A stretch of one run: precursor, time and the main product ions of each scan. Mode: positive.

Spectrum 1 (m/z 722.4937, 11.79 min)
686.4398 255, 685.4362 999, 663.4572 66, 608.3955 40, 607.3907 103, 551.3280 91, 495.2662 71

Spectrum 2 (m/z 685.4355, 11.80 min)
685.4359 999

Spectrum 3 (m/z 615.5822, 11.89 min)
615.5807 999, 613.5476 15

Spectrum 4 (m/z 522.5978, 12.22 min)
522.5978 999, 173.9809 41

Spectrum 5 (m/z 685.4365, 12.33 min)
685.4352 999, 683.4357 75

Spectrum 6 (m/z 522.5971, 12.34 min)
522.5975 999, 173.9859 44

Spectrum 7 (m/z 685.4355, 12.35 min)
685.4352 999

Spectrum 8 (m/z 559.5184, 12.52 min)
559.5161 999, 173.9893 35

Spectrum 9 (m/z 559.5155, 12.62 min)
559.5156 999, 557.4427 41

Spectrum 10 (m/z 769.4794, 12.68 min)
769.4767 999, 767.4571 134, 690.0367 27, 490.2377 72, 489.2350 105, 468.2541 44, 467.2526 53, 325.2113 112, 170.9766 35

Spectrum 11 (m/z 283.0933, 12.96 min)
251.9110 364, 240.2686 586, 233.8973 348, 230.8669 286, 228.8928 355, 220.8701 335, 210.8814 999, 173.9877 264, 133.9747 335, 115.9634 247, 87.9760 371

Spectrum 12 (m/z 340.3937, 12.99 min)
340.3924 999, 297.2990 33, 296.2947 113

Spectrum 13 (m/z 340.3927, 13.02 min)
340.3951 999, 297.3006 29, 296.2917 105

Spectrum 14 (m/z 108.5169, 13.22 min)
106.0148 484, 101.9478 487, 99.9481 289, 97.0103 736, 92.9491 277, 88.0049 979, 87.0118 263, 79.0004 224, 57.9372 999

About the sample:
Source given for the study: food metagenome
MS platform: maXis
Preparation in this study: Standard ethanol extraction of food; C18 reversed-phase UHPLC, Bruker maXis Impact QTOF, positive polarity LC-MS/MS.
Sample: method: C18 UHPLC, positive mode, maXis Impact; extract: ethanol; material: Eggplant_raw
Study: GFOP - Food - plate26 fruit/veg mixed
Keywords: GFOP, food, fruit, mixed foods
